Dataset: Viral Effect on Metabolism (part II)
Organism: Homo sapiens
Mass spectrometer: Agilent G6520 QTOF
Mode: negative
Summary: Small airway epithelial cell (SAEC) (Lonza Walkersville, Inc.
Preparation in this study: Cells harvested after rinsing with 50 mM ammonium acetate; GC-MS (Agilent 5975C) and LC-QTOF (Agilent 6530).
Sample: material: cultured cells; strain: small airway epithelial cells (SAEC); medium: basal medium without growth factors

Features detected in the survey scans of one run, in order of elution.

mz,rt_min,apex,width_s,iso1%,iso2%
265.030,5.45,1.3e3,34,-,-
843.591,5.45,1.0e3,17,-,-
834.524,5.47,1.6e3,19,-,-
262.072,5.47,1.5e3,28,-,-
341.028,5.47,1.5e3,21,-,-
327.015,5.47,1.3e3,41,-,-
276.049,5.47,1.2e3,48,-,-
345.089,5.49,2.0e3,41,-,-
165.021,5.49,1.3e3,14,-,-
244.986,5.49,1.2e3,23,-,-
257.047,5.50,1.7e3,50,-,-
277.047,5.50,1.0e3,18,-,-
232.923,5.55,1.3e3,66,-,-
432.262,5.55,1.1e3,29,-,-
325.186,5.57,1.1e3,10,-,-
130.993,5.59,2.8e3,283,-,-
196.994,5.59,1.2e3,13,-,-
325.181,5.59,1.1e3,8,-,-
318.145,5.59,1.1e3,13,-,-
571.286,5.60,1.2e3,33,-,-
809.511,5.62,1.7e3,24,-,-
234.047,5.64,1.5e3,35,-,-
307.014,5.64,1.3e3,9,-,-
115.040,5.65,2.8e3,44,-,-
271.018,5.65,1.4e3,13,-,-
808.509,5.67,2.9e3,27,-,-
156.953,5.67,1.1e3,15,-,-
194.938,5.69,1.9e3,26,-,-
248.053,5.69,1.6e3,20,-,-
351.096,5.69,1.4e3,7,-,-
774.558,5.69,1.1e3,18,-,-
344.983,5.70,1.5e3,34,-,-
826.500,5.70,1.3e3,21,-,-
186.973,5.70,1.0e3,13,-,-
137.026,5.72,1.5e3,36,-,-
194.056,5.74,1.6e3,30,-,-
388.815,5.75,1.1e3,184,-,-
165.023,5.75,1.1e3,9,-,-
372.108,5.79,1.8e3,32,-,-
287.101,5.79,1.3e3,20,-,-
134.973,5.79,1.1e3,22,-,-
746.530,5.80,2.3e3,28,52,20
195.047,5.80,1.0e3,8,-,-
343.091,5.80,1.0e3,19,-,-
782.492,5.82,3.1e3,27,52,-
352.043,5.84,1.6e3,12,-,-
503.163,5.87,1.3e3,56,-,-
269.247,5.89,1.4e3,58,-,-
780.477,5.89,1.3e3,24,-,-
432.262,5.89,1.2e3,55,-,-
756.470,5.89,1.1e3,34,-,-
225.078,5.90,2.9e3,13,-,-
352.036,5.90,1.9e3,56,-,-
301.072,5.90,1.5e3,43,-,-
377.089,5.92,1.0e3,7,-,-
366.055,5.94,2.1e3,42,-,-
763.525,5.94,1.1e3,28,-,-
798.469,5.94,1.1e3,20,-,-
287.099,5.95,1.2e3,11,-,-
718.501,6.00,2.2e3,25,41,-
347.011,6.00,1.1e3,27,-,-
263.103,6.00,1.1e3,8,-,-
235.000,6.02,1.2e3,29,-,-
174.059,6.05,2.1e3,177,-,-
365.105,6.05,1.5e3,34,-,-
194.058,6.05,1.4e3,21,-,-
194.986,6.07,1.5e3,153,-,-
183.008,6.07,1.4e3,81,-,-
414.252,6.07,1.3e3,88,-,-
352.857,6.07,1.0e3,86,-,-
372.110,6.10,1.4e3,47,-,-
132.997,6.12,1.6e3,64,-,-
352.036,6.12,1.4e3,27,-,-
269.044,6.14,1.8e3,85,-,-
233.002,6.17,2.5e3,63,-,-
215.036,6.17,1.9e3,160,-,-
255.028,6.19,2.2e3,10,-,-
461.292,6.19,1.0e3,20,-,-
265.027,6.20,1.5e3,30,-,-
255.027,6.22,2.4e3,125,-,-
204.913,6.24,1.6e3,114,-,-
244.984,6.24,1.1e3,28,-,-
263.041,6.25,2.4e3,42,-,-
248.053,6.25,1.6e3,10,-,-
271.018,6.25,1.4e3,16,-,-
263.044,6.27,2.3e3,69,15,-
122.968,6.27,2.3e3,159,-,-
98.952,6.29,1.3e3,168,-,-
248.051,6.30,2.2e3,9,-,-
383.119,6.30,1.0e3,78,-,-
997.014,6.34,1.8e3,112,-,-
269.247,6.34,1.6e3,36,-,-
242.174,6.34,1.6e3,33,-,-
311.169,6.34,1.3e3,126,-,-
984.997,6.34,1.2e3,66,-,-
325.184,6.35,1.9e3,134,-,-
447.272,6.37,1.2e3,60,-,-
344.989,6.37,1.2e3,23,-,-
135.971,6.39,1.6e3,147,-,-
192.070,6.40,1.5e3,138,-,-
